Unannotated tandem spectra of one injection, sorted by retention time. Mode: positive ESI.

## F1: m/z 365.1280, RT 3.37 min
349.324   50 | 348.218   48 | 348.199   45 | 347.189   97 | 330.216   42 | 330.166   56 | 307.168   93 | 305.150   52 | 305.103   49 | 294.135   50
283.226   42 | 275.194   41 | 264.097   47 | 246.070   70 | 233.069   55 | 232.103   44 | 229.017   44 | 205.099   42 | 157.099   75 | 149.106   56
136.082   66 | 72.087   100

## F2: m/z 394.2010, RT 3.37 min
269.096   6 | 267.186   6 | 266.186   100 | 245.184   5 | 120.087   5

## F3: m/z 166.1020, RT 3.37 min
139.053   4 | 136.121   4 | 124.075   5 | 122.079   5 | 115.051   3 | 110.094   3 | 108.055   8 | 106.064   5 | 105.068   8 | 104.052   5
97.038   6 | 97.033   5 | 91.054   6 | 84.962   100 | 84.954   13 | 84.059   14 | 84.053   12 | 83.082   5 | 82.069   4 | 78.037   5
77.036   4 | 76.017   3

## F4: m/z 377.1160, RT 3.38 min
359.137   4 | 319.144   5 | 319.132   12 | 244.095   5 | 244.083   3 | 243.087   100 | 236.098   5 | 212.999   3 | 200.084   4 | 198.068   8
185.089   3 | 172.086   14 | 166.089   2 | 157.109   3 | 150.084   2 | 114.090   2

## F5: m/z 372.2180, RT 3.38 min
356.188   8 | 311.191   5 | 290.185   4 | 272.153   4 | 267.143   5 | 253.072   6 | 228.166   11 | 228.155   10 | 227.174   58 | 220.132   4
216.173   4 | 209.086   6 | 206.122   4 | 193.122   4 | 157.091   4 | 144.103   9 | 131.120   12 | 130.070   5 | 119.085   4 | 115.096   11
114.092   100 | 96.083   7

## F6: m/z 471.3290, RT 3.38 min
454.347   16 | 453.342   100 | 435.357   16 | 435.340   16 | 343.304   15 | 340.059   16 | 335.182   11 | 327.019   14 | 326.279   11 | 322.252   18
279.124   15 | 245.122   17 | 245.111   14 | 228.171   28 | 227.172   15 | 210.163   15 | 210.149   15 | 209.166   37 | 172.122   15 | 128.072   14
114.098   15 | 114.092   25

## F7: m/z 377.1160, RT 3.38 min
361.191   2 | 359.128   3 | 331.184   3 | 331.141   3 | 319.146   9 | 319.134   23 | 281.146   2 | 246.152   2 | 244.088   8 | 243.088   100
226.065   3 | 202.065   2 | 200.085   3 | 198.061   4 | 174.152   2 | 172.086   10 | 153.039   2 | 120.084   3 | 99.045   3

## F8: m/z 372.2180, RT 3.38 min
372.218   4 | 243.141   3 | 243.101   3 | 241.155   3 | 229.215   4 | 228.177   6 | 228.167   7 | 228.153   12 | 227.178   58 | 227.168   14
217.138   4 | 210.153   6 | 208.098   3 | 195.084   3 | 153.100   6 | 131.118   5 | 123.084   3 | 115.079   3 | 114.092   100 | 103.042   3
96.082   3 | 70.064   3

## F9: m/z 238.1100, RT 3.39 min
221.132   4 | 220.133   42 | 202.124   12 | 193.170   3 | 193.151   3 | 193.142   4 | 192.138   100 | 178.120   3 | 174.131   4 | 174.122   3
162.088   4 | 150.097   2 | 148.078   4 | 148.072   4 | 146.101   3 | 137.085   19 | 136.079   31 | 133.102   9 | 122.061   2 | 108.080   3
105.071   6 | 91.053   2

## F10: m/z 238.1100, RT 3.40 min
221.139   4 | 220.134   40 | 202.122   5 | 193.151   2 | 193.139   6 | 192.138   100 | 187.105   4 | 174.129   5 | 162.090   9 | 153.078   2
148.074   4 | 145.093   2 | 144.079   3 | 138.089   7 | 137.085   25 | 136.076   34 | 133.101   7 | 109.089   2 | 108.080   5 | 105.072   6
91.054   2

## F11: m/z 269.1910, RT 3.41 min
253.050   9 | 187.146   15 | 177.093   9 | 170.130   18 | 170.118   75 | 169.071   10 | 153.103   29 | 153.090   65 | 152.123   24 | 152.108   76
151.070   12 | 135.079   13 | 125.105   10 | 124.111   22 | 109.101   100 | 107.084   11 | 96.091   10 | 96.003   11 | 91.053   10 | 79.055   16
67.056   10 | 67.049   14

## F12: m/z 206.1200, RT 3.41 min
188.143   100 | 176.111   6 | 175.093   6 | 174.128   11 | 173.132   8 | 173.119   32 | 172.114   9 | 162.096   7 | 161.118   9 | 160.113   69
160.101   9 | 159.111   32 | 159.104   82 | 158.098   49 | 150.099   6 | 149.092   5 | 145.088   11 | 121.094   11 | 121.084   7 | 117.071   7
107.057   6 | 90.046   6

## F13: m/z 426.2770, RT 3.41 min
409.233   7 | 409.198   4 | 390.226   3 | 387.163   3 | 366.191   3 | 364.141   3 | 345.132   5 | 265.062   4 | 229.103   3 | 205.116   3
194.022   3 | 184.080   3 | 176.124   5 | 168.082   4 | 132.102   4 | 130.083   4 | 128.971   3 | 101.113   4 | 100.112   100 | 93.045   3
89.060   4 | 83.083   3

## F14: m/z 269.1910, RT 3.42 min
211.064   14 | 208.068   12 | 187.151   22 | 187.142   27 | 170.120   69 | 153.091   43 | 152.112   30 | 151.048   16 | 125.103   29 | 125.091   17
124.113   25 | 123.079   16 | 122.099   13 | 117.069   16 | 111.079   19 | 109.105   100 | 109.098   38 | 109.066   12 | 107.084   12 | 95.053   12
91.058   12 | 67.054   12

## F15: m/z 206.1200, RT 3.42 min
190.135   5 | 189.152   6 | 189.137   5 | 188.145   85 | 174.130   7 | 173.120   17 | 172.124   5 | 172.112   11 | 162.097   5 | 161.119   10
160.114   64 | 160.104   11 | 159.105   100 | 158.096   53 | 150.093   5 | 145.089   15 | 125.076   6 | 121.094   6 | 121.088   8 | 119.085   5
107.054   5 | 91.058   8

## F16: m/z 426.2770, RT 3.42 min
410.116   8 | 391.235   24 | 391.203   5 | 380.157   7 | 373.176   5 | 369.136   5 | 301.090   5 | 250.078   6 | 246.100   5 | 239.052   7
236.118   5 | 233.159   5 | 207.118   5 | 199.102   5 | 184.085   9 | 154.123   5 | 149.037   4 | 147.086   6 | 133.083   14 | 114.056   6
101.065   6 | 100.113   100

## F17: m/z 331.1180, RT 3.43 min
277.139   12 | 271.138   19 | 250.110   36 | 242.105   14 | 239.122   12 | 221.091   38 | 203.050   14 | 193.101   13 | 177.098   13 | 177.090   14
169.087   14 | 157.071   17 | 150.089   23 | 148.078   12 | 147.069   13 | 145.092   13 | 133.068   16 | 128.077   21 | 122.098   21 | 120.081   100
114.094   64 | 56.051   15

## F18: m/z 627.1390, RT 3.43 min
610.386   4 | 610.227   5 | 591.242   3 | 495.279   3 | 467.105   3 | 466.106   18 | 465.130   11 | 465.103   100 | 441.201   3 | 375.068   2
372.189   3 | 341.105   4 | 333.087   4 | 308.160   4 | 304.048   3 | 303.055   72 | 283.108   3 | 244.199   3 | 231.102   3 | 181.066   3
167.117   3 | 142.130   3

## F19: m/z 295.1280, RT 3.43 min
278.175   27 | 232.104   32 | 224.113   16 | 211.021   17 | 178.083   22 | 168.105   27 | 167.084   26 | 163.082   17 | 163.043   21 | 162.042   100
162.024   19 | 154.097   24 | 150.025   28 | 149.022   18 | 147.124   25 | 122.097   34 | 121.087   16 | 120.081   40 | 119.086   24 | 111.104   20
88.028   35 | 88.021   70

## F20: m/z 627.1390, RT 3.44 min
618.776   9 | 604.803   9 | 569.965   6 | 560.371   7 | 493.251   10 | 489.119   7 | 466.107   38 | 465.118   64 | 465.099   100 | 464.206   7
448.216   9 | 447.096   7 | 437.092   6 | 420.100   8 | 409.106   10 | 354.180   9 | 344.186   11 | 303.051   80 | 302.216   7 | 248.144   7
244.787   7 | 112.078   7

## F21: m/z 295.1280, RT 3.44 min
277.164   15 | 250.122   9 | 249.166   10 | 235.097   12 | 223.141   9 | 205.107   8 | 175.110   10 | 175.080   8 | 168.101   27 | 163.051   8
163.037   8 | 162.041   100 | 150.034   14 | 149.074   10 | 149.025   28 | 136.079   11 | 135.041   7 | 122.103   20 | 122.095   12 | 109.992   8
91.052   10 | 88.024   55

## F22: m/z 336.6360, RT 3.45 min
277.197   12 | 276.128   22 | 254.988   11 | 191.107   11 | 183.091   13 | 177.043   19 | 173.102   15 | 164.080   20 | 147.111   11 | 146.103   16
146.064   100 | 146.058   36 | 136.068   14 | 131.089   15 | 130.088   12 | 127.063   13 | 121.086   12 | 120.083   21 | 118.064   54 | 107.048   11
91.052   12 | 84.082   13

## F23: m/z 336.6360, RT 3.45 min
320.154   17 | 263.211   16 | 221.121   14 | 198.092   19 | 192.133   16 | 172.102   17 | 147.048   28 | 146.106   18 | 146.065   100 | 146.058   45
145.101   14 | 136.074   25 | 134.099   23 | 130.050   15 | 120.079   36 | 119.077   20 | 118.064   14 | 112.080   26 | 109.066   18 | 105.075   18
91.055   27 | 72.081   21

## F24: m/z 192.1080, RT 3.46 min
176.107   9 | 164.076   11 | 163.108   12 | 163.092   11 | 162.096   35 | 162.088   73 | 150.091   20 | 149.080   10 | 148.077   92 | 148.068   23
138.092   26 | 137.084   98 | 136.077   100 | 133.106   7 | 123.086   13 | 110.098   10 | 110.063   16 | 108.086   26 | 108.079   36 | 105.075   9
98.103   15 | 68.986   12

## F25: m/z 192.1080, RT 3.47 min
162.094   100 | 151.057   12 | 150.095   8 | 148.075   65 | 138.092   7 | 137.090   22 | 137.081   37 | 136.086   10 | 136.077   66 | 135.042   7
134.099   10 | 133.100   7 | 123.073   10 | 122.103   8 | 110.061   26 | 108.091   15 | 108.080   31 | 98.099   10 | 93.055   7 | 91.055   12
81.076   18 | 68.981   8

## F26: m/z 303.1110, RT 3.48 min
286.175   47 | 267.151   67 | 267.070   44 | 255.156   45 | 225.120   60 | 215.159   76 | 213.056   48 | 189.026   50 | 187.093   47 | 173.073   73
170.094   51 | 156.143   100 | 156.077   60 | 137.083   49 | 133.081   41 | 125.095   54 | 119.052   50 | 116.112   41 | 111.018   78 | 110.102   69
107.067   45 | 70.028   42

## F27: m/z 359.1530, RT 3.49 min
258.141   23 | 258.129   54 | 240.140   27 | 240.123   37 | 231.083   24 | 214.153   34 | 180.105   19 | 179.113   24 | 165.095   24 | 157.093   100
157.085   35 | 151.074   22 | 137.100   31 | 128.112   20 | 123.079   24 | 120.081   41 | 113.063   23 | 111.078   41 | 107.088   32 | 102.057   34
102.051   25 | 98.101   26

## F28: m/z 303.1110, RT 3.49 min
285.171   72 | 285.058   53 | 230.161   54 | 222.144   85 | 217.112   50 | 208.135   53 | 202.058   57 | 188.144   53 | 187.115   49 | 181.078   61
177.109   74 | 175.129   76 | 173.089   58 | 173.078   92 | 162.022   62 | 136.082   100 | 114.090   66 | 107.084   57 | 102.055   64 | 98.093   57
88.977   50 | 75.064   62

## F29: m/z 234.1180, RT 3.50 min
189.056   9 | 177.014   5 | 176.050   11 | 174.131   8 | 173.109   10 | 160.110   10 | 152.070   26 | 149.084   6 | 147.101   6 | 135.064   11
135.045   14 | 134.060   100 | 122.105   6 | 116.050   32 | 116.033   6 | 114.091   5 | 111.057   6 | 108.082   5 | 107.060   9 | 107.049   49
106.071   12 | 79.058   8

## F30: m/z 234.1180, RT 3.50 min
189.060   9 | 187.100   6 | 176.052   9 | 174.135   4 | 160.112   4 | 160.079   10 | 153.069   8 | 152.068   10 | 148.111   4 | 145.098   6
137.023   4 | 136.077   5 | 135.114   5 | 135.062   5 | 135.043   11 | 134.061   100 | 116.052   8 | 116.047   8 | 111.057   9 | 107.050   29
106.065   7 | 86.092   6

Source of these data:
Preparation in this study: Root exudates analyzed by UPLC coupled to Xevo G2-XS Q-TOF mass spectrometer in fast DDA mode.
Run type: pooled QC
Study: CoverCrop RootExudates LCMS/MS DDA
